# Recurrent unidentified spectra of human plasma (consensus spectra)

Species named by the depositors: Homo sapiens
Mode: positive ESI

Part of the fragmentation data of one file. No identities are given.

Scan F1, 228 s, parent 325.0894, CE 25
[80.9469 <5>  93.0358 <4>  149.0202 <9>  150.0543 <39>  158.9958 <5>  177.0065 <4>  193.0836 <5>  265.0228 <4>  279.0416 <5>  325.0892 <100>]

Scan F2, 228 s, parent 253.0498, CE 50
[55.0543 <5>  55.9345 <9>  56.9649 <83>  58.9605 <10>  70.0652 <5>  84.9598 <100>  102.9703 <27>  104.1070 <17>  110.0601 <7>  120.9809 <15>]

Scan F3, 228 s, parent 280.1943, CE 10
[149.0233 <1>  154.0861 <1>  172.0968 <3>  186.1363 <8>  250.1696 <1>  256.8958 <1>  270.1017 <1>  271.1890 <16>  272.1927 <1>  280.1943 <100>]

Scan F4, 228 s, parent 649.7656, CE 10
[649.7652 <100>]

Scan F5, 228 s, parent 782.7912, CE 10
[782.5718 <5>  782.7903 <100>]

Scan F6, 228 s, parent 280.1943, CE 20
[62.0602 <1>  102.0914 <2>  154.0863 <13>  172.0968 <17>  186.1363 <100>  187.1392 <1>  250.1695 <1>  270.1021 <2>  271.1891 <31>  280.1942 <15>]

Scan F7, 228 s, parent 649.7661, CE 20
[532.7219 <1>  546.7198 <4>  547.2209 <2>  590.2361 <5>  590.7369 <2>  631.7551 <3>  632.2562 <2>  640.7598 <8>  641.2613 <5>  649.7654 <100>]

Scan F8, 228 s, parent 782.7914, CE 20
[80.9442 <1>  184.0703 <12>  660.7551 <2>  679.7431 <1>  723.2599 <2>  725.2761 <1>  773.7841 <4>  774.2852 <3>  774.7805 <2>  782.7907 <100>]

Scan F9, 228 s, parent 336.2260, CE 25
[154.0862 <21>  172.0967 <20>  197.1283 <3>  242.1681 <100>  243.1711 <3>  287.2078 <5>  318.2155 <3>  327.2207 <15>  327.7233 <4>  336.2261 <4>]

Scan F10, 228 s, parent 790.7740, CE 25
[668.7384 <7>  733.2593 <6>  759.7608 <6>  768.3264 <6>  768.7600 <9>  772.7629 <6>  781.7682 <27>  782.2683 <21>  782.7684 <7>  790.7732 <100>]

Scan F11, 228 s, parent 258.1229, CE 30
[154.0863 <13>  157.0811 <7>  163.0811 <23>  172.0969 <12>  176.0889 <4>  185.0942 <23>  194.0995 <100>  227.1048 <3>  249.1179 <11>  258.1232 <30>]

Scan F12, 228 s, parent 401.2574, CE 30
[118.0863 <10>  154.0862 <100>  171.1127 <12>  172.0968 <42>  197.1285 <20>  245.1495 <20>  279.1864 <32>  342.2022 <52>  369.2496 <19>  401.2581 <32>]

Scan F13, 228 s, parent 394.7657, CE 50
[100.0757 <6>  110.0964 <9>  118.0863 <12>  153.1022 <6>  154.0862 <100>  155.0895 <8>  172.0968 <11>  196.1445 <11>  197.1285 <34>  255.1758 <8>]

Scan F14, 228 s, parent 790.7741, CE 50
[83.0569 <5>  84.0408 <12>  88.0358 <6>  102.0515 <13>  110.0678 <100>  181.0577 <12>  199.0684 <6>  217.0790 <23>  225.0953 <6>  245.0740 <11>]

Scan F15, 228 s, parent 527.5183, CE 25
[181.0590 <17>  217.0803 <100>  245.0754 <88>  407.1135 <15>  483.1725 <17>  515.5113 <22>  515.8446 <20>  521.5149 <34>  521.8486 <28>  527.5183 <75>]

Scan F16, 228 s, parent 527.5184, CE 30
[88.0372 <20>  102.0529 <14>  110.0692 <21>  181.0591 <29>  189.0853 <10>  199.0697 <19>  217.0804 <100>  245.0754 <60>  407.1136 <10>  449.4897 <10>]

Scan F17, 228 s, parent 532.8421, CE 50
[60.0420 <9>  84.0421 <27>  88.0371 <19>  102.0528 <28>  110.0691 <100>  120.0634 <5>  181.0590 <21>  199.0696 <10>  217.0803 <26>  245.0753 <7>]

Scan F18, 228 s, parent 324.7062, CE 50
[82.0653 <9>  110.0602 <7>  110.0965 <15>  118.0863 <14>  126.0914 <9>  154.0863 <100>  155.0896 <8>  172.0969 <18>  197.1285 <40>  270.1815 <9>]

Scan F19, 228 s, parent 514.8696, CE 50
[60.0441 <8>  84.0442 <34>  88.0391 <19>  102.0547 <33>  110.0710 <100>  157.0606 <7>  181.0606 <24>  199.0712 <10>  217.0818 <32>  245.0767 <7>]

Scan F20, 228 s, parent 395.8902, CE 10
[386.8843 <1>  387.1359 <1>  391.3877 <3>  391.8891 <1>  392.1391 <1>  395.8904 <100>]

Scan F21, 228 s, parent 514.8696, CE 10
[217.0817 <10>  245.0766 <34>  246.0802 <3>  316.1137 <7>  317.1168 <1>  373.1354 <1>  508.8661 <4>  509.2006 <3>  509.5343 <1>  514.8695 <100>]

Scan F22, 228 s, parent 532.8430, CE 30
[84.0422 <8>  88.0371 <18>  102.0529 <14>  110.0692 <31>  181.0590 <27>  189.0854 <10>  199.0697 <19>  207.0960 <9>  217.0804 <100>  245.0754 <71>]

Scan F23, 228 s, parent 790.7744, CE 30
[110.0679 <44>  217.0790 <37>  245.0740 <66>  344.1542 <36>  668.7391 <34>  731.2441 <28>  740.2496 <27>  781.7685 <59>  782.2681 <43>  790.7736 <100>]

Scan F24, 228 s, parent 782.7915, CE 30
[110.0678 <100>  184.0702 <65>  217.0790 <57>  245.0740 <100>  344.1542 <33>  660.7558 <32>  665.7480 <39>  666.2494 <22>  773.7859 <21>  782.7912 <69>]

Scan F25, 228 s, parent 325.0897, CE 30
[62.9815 <6>  80.9477 <9>  84.9596 <6>  93.0365 <7>  150.0549 <100>  243.0655 <6>  261.0762 <4>  274.9058 <5>  279.0425 <7>  325.0894 <40>]

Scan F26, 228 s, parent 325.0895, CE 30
[80.9470 <11>  93.0358 <9>  149.0203 <13>  150.0543 <100>  158.9959 <7>  162.9905 <9>  177.0065 <10>  193.0835 <11>  279.0416 <9>  325.0892 <71>]

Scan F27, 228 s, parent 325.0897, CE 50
[55.9342 <9>  56.9647 <30>  62.9815 <9>  70.0650 <8>  74.9308 <14>  84.9596 <23>  98.9751 <8>  122.0600 <12>  150.0548 <100>  243.0654 <9>]

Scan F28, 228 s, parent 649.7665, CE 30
[110.0686 <100>  189.0847 <20>  207.0951 <19>  216.0956 <19>  532.7224 <50>  533.2229 <19>  546.7203 <29>  590.2364 <26>  640.7604 <28>  649.7653 <51>]

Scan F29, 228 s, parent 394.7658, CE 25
[154.0861 <35>  172.0967 <56>  197.1284 <9>  215.1390 <21>  300.7074 <100>  301.2098 <25>  364.2393 <18>  385.7603 <45>  386.2605 <16>  394.7657 <39>]

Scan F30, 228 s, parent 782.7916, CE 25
[184.0702 <26>  245.0740 <11>  344.1540 <8>  660.7558 <13>  665.7479 <8>  679.7452 <11>  723.2618 <7>  773.7849 <13>  774.2854 <10>  782.7910 <100>]

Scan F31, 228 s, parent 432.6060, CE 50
[110.0967 <14>  118.0864 <12>  126.0915 <6>  135.1131 <6>  154.0865 <100>  155.0899 <7>  172.0971 <39>  197.1287 <57>  270.1816 <16>  288.1918 <9>]

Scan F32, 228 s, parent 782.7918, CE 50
[83.0568 <7>  84.0409 <13>  88.0358 <7>  102.0515 <16>  110.0678 <100>  181.0576 <15>  199.0682 <8>  217.0789 <31>  245.0739 <15>  419.1626 <7>]

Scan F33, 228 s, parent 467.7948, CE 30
[154.0862 <33>  172.0968 <100>  197.1286 <11>  215.1391 <9>  263.1601 <42>  336.7181 <29>  337.2198 <8>  382.2499 <20>  382.7517 <8>  467.7951 <12>]

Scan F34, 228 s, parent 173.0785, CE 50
[55.9345 <12>  56.9649 <43>  71.9294 <43>  72.9372 <49>  89.9399 <9>  90.9033 <100>  90.9478 <23>  97.0077 <13>  108.9139 <11>  125.9611 <19>]

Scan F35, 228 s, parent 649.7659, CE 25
[110.0686 <10>  532.7224 <12>  546.7201 <17>  547.2215 <8>  590.2361 <16>  590.7375 <8>  631.7551 <10>  640.7601 <23>  641.2621 <13>  649.7655 <100>]

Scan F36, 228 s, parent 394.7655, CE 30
[154.0861 <54>  171.1128 <7>  172.0967 <43>  197.1284 <11>  215.1390 <11>  255.1758 <11>  300.7074 <100>  301.2094 <27>  364.2391 <7>  385.7604 <18>]

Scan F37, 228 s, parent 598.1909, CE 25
[182.0794 <3>  210.0857 <2>  337.9381 <3>  422.1580 <43>  423.1614 <3>  439.0553 <8>  519.0095 <4>  537.0166 <3>  555.0264 <4>  598.1906 <100>]

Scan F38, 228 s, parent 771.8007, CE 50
[84.0439 <17>  88.0388 <10>  102.0545 <20>  110.0708 <100>  181.0604 <20>  199.0709 <10>  217.0815 <39>  225.0978 <8>  245.0764 <16>  253.0929 <8>]

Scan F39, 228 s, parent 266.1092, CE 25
[154.0863 <79>  172.0969 <100>  184.0752 <9>  189.0321 <9>  193.0804 <38>  202.0856 <51>  248.0989 <12>  257.1041 <53>  258.1042 <9>  266.1091 <59>]

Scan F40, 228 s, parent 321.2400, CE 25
[60.0446 <9>  72.0811 <15>  84.0810 <14>  86.0966 <13>  110.0713 <7>  154.0863 <11>  159.1126 <16>  175.1191 <7>  197.1287 <8>  321.2401 <100>]

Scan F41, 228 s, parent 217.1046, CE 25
[84.9597 <2>  133.1010 <2>  147.1168 <2>  154.0863 <6>  155.0702 <2>  155.0895 <5>  189.0909 <2>  194.9248 <2>  194.9438 <3>  217.1048 <100>]

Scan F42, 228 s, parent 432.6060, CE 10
[374.2390 <100>]

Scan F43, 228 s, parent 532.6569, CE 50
[70.0649 <19>  84.0443 <33>  88.0392 <17>  102.0549 <27>  110.0712 <100>  129.1019 <11>  181.0606 <20>  199.0713 <10>  215.1390 <8>  217.0818 <30>]

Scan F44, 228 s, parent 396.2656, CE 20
[154.0863 <15>  172.0968 <44>  215.1389 <10>  302.2074 <42>  302.7090 <12>  365.7390 <59>  366.2406 <21>  387.2604 <71>  387.7620 <24>  396.2663 <100>]

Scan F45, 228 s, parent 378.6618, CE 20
[80.9463 <27>  86.0951 <94>  88.0379 <68>  185.0546 <86>  203.0654 <92>  231.0604 <100>  267.1088 <27>  284.1350 <81>  337.1821 <97>  355.1930 <86>]

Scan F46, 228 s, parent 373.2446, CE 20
[154.0863 <4>  172.0968 <8>  215.1390 <4>  245.1497 <8>  251.1735 <5>  300.7078 <3>  306.1917 <5>  364.2398 <4>  364.7306 <4>  373.2445 <100>]

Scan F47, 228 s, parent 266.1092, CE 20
[154.0863 <12>  172.0969 <28>  173.1001 <2>  193.0804 <6>  194.0736 <3>  202.0856 <18>  248.0985 <5>  257.1040 <40>  258.1048 <6>  266.1092 <100>]

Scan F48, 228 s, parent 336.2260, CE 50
[82.0651 <7>  100.0757 <8>  110.0964 <10>  126.0913 <8>  153.1023 <11>  154.0862 <100>  155.0895 <8>  172.0969 <7>  196.1445 <17>  197.1284 <32>]

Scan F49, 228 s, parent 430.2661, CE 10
[403.2655 <1>  430.2659 <100>]

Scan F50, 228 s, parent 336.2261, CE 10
[172.0969 <1>  242.1682 <3>  305.6999 <2>  327.2209 <9>  327.7234 <2>  336.2262 <100>]

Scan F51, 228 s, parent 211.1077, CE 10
[70.0652 <1>  211.1077 <100>]

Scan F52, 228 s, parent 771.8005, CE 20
[217.0812 <5>  245.0761 <15>  316.1132 <6>  344.1558 <8>  649.7656 <5>  668.7552 <4>  712.2707 <4>  762.7954 <7>  763.2953 <6>  771.8003 <100>]

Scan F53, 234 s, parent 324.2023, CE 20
[154.0863 <21>  172.0969 <100>  173.1003 <7>  189.1235 <3>  197.1285 <3>  263.1602 <12>  288.1919 <4>  305.2184 <4>  315.1971 <3>  324.2024 <57>]

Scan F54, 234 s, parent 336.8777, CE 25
[154.0863 <51>  155.0896 <4>  172.0969 <100>  173.1003 <8>  197.1285 <19>  221.1390 <6>  230.1443 <15>  263.1601 <17>  270.1813 <12>  288.1918 <38>]

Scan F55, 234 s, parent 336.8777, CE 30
[118.0864 <7>  135.1129 <5>  154.0863 <92>  155.0896 <7>  172.0969 <100>  173.1003 <8>  197.1285 <38>  263.1602 <13>  270.1813 <20>  288.1919 <37>]

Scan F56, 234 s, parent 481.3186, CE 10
[480.3156 <1>  480.8137 <1>  481.3183 <100>]

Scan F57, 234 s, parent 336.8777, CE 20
[154.0863 <26>  172.0969 <100>  173.1002 <8>  197.1285 <8>  221.1391 <9>  230.1443 <44>  263.1602 <19>  288.1918 <28>  333.7233 <6>  336.8776 <16>]

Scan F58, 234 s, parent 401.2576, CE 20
[154.0863 <2>  172.0968 <8>  263.1602 <3>  270.1812 <2>  315.7133 <3>  342.2020 <5>  369.2494 <2>  383.3309 <2>  392.2534 <3>  401.2578 <100>]

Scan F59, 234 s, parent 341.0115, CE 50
[181.0170 <47>  193.0171 <39>  211.0276 <74>  213.0432 <45>  238.0385 <38>  239.0226 <63>  271.9900 <39>  272.9740 <100>  290.9845 <82>  299.9848 <34>]

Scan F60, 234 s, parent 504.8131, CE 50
[110.0965 <10>  118.0864 <7>  135.1129 <5>  154.0863 <100>  155.0896 <7>  172.0969 <66>  197.1285 <53>  263.1602 <7>  270.1813 <15>  288.1918 <14>]
